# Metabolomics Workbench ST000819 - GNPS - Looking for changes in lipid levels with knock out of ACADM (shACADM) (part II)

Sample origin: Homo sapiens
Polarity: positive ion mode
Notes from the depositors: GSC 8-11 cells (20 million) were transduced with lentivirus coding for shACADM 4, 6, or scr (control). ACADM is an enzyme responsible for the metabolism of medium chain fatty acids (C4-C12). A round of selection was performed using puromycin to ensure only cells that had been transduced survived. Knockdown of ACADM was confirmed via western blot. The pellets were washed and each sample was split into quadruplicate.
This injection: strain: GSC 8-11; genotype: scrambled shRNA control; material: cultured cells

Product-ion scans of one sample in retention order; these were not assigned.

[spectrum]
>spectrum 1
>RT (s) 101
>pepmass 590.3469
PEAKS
88.1127, 23%
133.0827, 1%
473.2636, 4%
493.4051, 5%
493.4236, 2%
510.4318, 16%
530.2244, 2%
532.3423, 3%
573.3885, 3%
590.3438, 100%

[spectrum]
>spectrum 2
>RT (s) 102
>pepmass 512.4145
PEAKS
89.0610, 4%
133.0851, 6%
177.1122, 4%
184.0723, 37%
185.0762, 15%
186.0776, 13%
327.2028, 12%
494.3468, 4%
495.3865, 32%
512.4117, 100%

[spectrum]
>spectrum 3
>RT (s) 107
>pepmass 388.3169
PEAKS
59.0625, 29%
111.0469, 21%
129.0552, 44%
147.0621, 9%
241.1820, 8%
259.1910, 19%
371.2287, 39%
371.2758, 9%
371.3175, 67%
388.3157, 100%

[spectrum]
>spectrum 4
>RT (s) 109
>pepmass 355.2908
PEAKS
59.0636, 16%
69.0695, 3%
84.0832, 6%
102.0870, 6%
184.0713, 4%
320.2931, 9%
320.3135, 4%
337.3326, 15%
338.3419, 69%
355.2861, 100%

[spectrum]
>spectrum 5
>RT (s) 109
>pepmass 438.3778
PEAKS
85.1061, 3%
89.0609, 6%
133.0854, 9%
239.1464, 30%
250.1919, 6%
266.2813, 4%
403.3257, 12%
421.2851, 6%
421.3490, 74%
438.3736, 100%

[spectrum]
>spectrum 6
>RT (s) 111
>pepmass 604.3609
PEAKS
88.1139, 16%
119.0855, 1%
451.2331, 1%
463.3468, 1%
507.4283, 5%
515.1488, 1%
532.3253, 1%
587.3867, 2%
587.4136, 2%
604.3639, 100%

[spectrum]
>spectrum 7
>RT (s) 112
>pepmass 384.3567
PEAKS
59.0635, 26%
81.0744, 2%
88.1129, 7%
227.1279, 5%
324.1393, 5%
326.2846, 4%
367.2095, 3%
367.2547, 3%
367.2688, 7%
384.3523, 100%

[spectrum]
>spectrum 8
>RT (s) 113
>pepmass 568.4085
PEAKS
184.0726, 11%
492.3432, 7%
510.3531, 100%
568.4066, 16%

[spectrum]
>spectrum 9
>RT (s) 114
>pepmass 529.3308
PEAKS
104.1076, 7%
162.9461, 1%
327.2916, 3%
433.2048, 2%
445.2047, 2%
489.2321, 2%
492.2809, 1%
492.3428, 11%
499.7922, 5%
529.3281, 100%

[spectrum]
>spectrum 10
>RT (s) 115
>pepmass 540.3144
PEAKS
104.1071, 8%
473.2715, 4%
482.3589, 100%
522.3108, 4%
523.4037, 9%

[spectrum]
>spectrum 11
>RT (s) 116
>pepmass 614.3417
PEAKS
104.1076, 4%
451.2182, 25%
473.2613, 30%
532.3356, 100%
554.3178, 14%
597.4563, 15%
614.3354, 99%

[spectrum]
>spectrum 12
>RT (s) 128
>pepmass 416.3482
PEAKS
59.0640, 53%
295.1957, 5%
296.1975, 14%
356.2177, 5%
399.2504, 4%
416.3482, 100%

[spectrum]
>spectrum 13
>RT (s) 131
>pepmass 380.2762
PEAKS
81.0211, 8%
193.1431, 29%
221.1756, 22%
222.1464, 43%
238.1422, 13%
250.1776, 29%
266.1738, 13%
334.2715, 15%
378.2643, 16%
380.2765, 100%

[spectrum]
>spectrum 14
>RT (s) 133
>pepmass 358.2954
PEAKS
59.0644, 7%
121.0999, 6%
135.1156, 13%
163.1114, 6%
165.1227, 5%
200.1646, 8%
216.1564, 6%
243.2470, 5%
256.9628, 13%
341.0902, 100%

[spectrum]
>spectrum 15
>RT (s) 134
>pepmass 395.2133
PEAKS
295.1794, 13%
295.2009, 21%
313.1644, 78%
335.1895, 14%
354.1953, 43%
354.2320, 28%
377.1957, 30%
377.2404, 13%
378.3292, 68%
395.2175, 100%

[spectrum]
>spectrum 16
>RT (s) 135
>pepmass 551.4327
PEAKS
295.1939, 95%
387.1306, 6%
431.1280, 5%
435.2479, 7%
491.1247, 8%
491.1847, 7%
491.2179, 12%
491.2910, 21%
534.2921, 4%
551.4316, 100%

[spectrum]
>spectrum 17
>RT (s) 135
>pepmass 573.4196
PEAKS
317.1929, 4%
453.1813, 81%
471.1696, 4%
471.1945, 4%
513.1180, 8%
513.2131, 12%
513.2542, 4%
514.2813, 2%
515.2697, 8%
573.4167, 100%

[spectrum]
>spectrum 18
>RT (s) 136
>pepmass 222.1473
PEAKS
98.9753, 14%
102.9707, 31%
134.0638, 12%
145.0671, 9%
158.0940, 13%
176.1077, 17%
176.1582, 13%
180.9779, 100%
181.0880, 10%
187.0578, 10%

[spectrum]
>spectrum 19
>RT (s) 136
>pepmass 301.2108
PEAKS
59.0671, 2%
180.9783, 17%
240.9929, 2%
241.0335, 6%
283.1696, 2%
284.1808, 6%
284.2126, 2%
284.2654, 4%
284.2903, 5%
301.2108, 100%

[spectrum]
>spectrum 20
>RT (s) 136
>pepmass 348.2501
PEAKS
98.9831, 14%
113.0614, 11%
174.9922, 4%
252.9984, 12%
313.2676, 30%
331.0007, 27%
331.1689, 10%
331.2125, 4%
331.2856, 25%
348.2503, 100%

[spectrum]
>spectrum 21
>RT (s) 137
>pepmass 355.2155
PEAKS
59.0621, 4%
295.1947, 100%
313.2061, 4%
321.3089, 5%
338.3413, 21%
355.2173, 26%

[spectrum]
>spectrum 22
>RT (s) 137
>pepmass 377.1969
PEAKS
89.0682, 4%
214.9593, 4%
256.9658, 100%
274.9774, 6%
295.1963, 7%
316.9858, 5%
317.0218, 5%
342.3144, 4%
377.1941, 59%

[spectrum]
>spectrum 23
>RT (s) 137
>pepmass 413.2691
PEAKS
59.0645, 9%
88.1145, 3%
295.1931, 19%
324.3212, 5%
353.1572, 3%
353.2118, 3%
354.2444, 5%
372.1679, 3%
396.2851, 2%
413.2672, 100%

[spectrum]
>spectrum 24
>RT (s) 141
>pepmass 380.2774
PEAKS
81.0198, 13%
178.1184, 14%
193.1435, 59%
221.1750, 45%
222.1460, 69%
238.1407, 16%
250.1765, 42%
266.1717, 15%
334.2719, 27%
380.2762, 100%

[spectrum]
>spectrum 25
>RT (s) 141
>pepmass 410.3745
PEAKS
59.0619, 27%
127.0806, 2%
132.1388, 4%
223.1522, 4%
309.1798, 2%
350.1753, 2%
374.3003, 2%
393.3032, 2%
393.3409, 5%
410.3703, 100%

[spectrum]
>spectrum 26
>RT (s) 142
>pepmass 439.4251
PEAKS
88.1134, 48%
100.1137, 7%
214.9406, 11%
239.1499, 26%
240.1472, 33%
321.2145, 15%
338.2159, 7%
380.2374, 10%
422.3515, 25%
439.4281, 100%

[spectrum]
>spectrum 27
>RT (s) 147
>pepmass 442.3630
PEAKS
59.0635, 33%
88.1122, 9%
321.2021, 4%
321.2166, 3%
322.2153, 15%
327.2896, 5%
382.2485, 3%
407.2524, 5%
425.2527, 3%
442.3641, 100%

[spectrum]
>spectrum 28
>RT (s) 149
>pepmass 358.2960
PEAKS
88.1152, 4%
135.1202, 3%
200.1630, 3%
229.0391, 4%
256.9630, 20%
274.9699, 4%
341.0940, 100%
341.1849, 4%

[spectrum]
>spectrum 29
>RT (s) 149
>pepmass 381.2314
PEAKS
172.9396, 17%
193.1414, 27%
194.1440, 14%
222.1484, 15%
223.1480, 32%
321.2085, 100%
335.2764, 13%
363.2835, 18%
363.3227, 11%
381.2279, 33%

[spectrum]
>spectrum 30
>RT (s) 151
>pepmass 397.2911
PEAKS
59.0642, 3%
102.0877, 1%
226.1470, 2%
256.9626, 4%
337.2834, 4%
352.3285, 3%
355.1808, 3%
379.3036, 3%
380.3214, 5%
397.2952, 100%
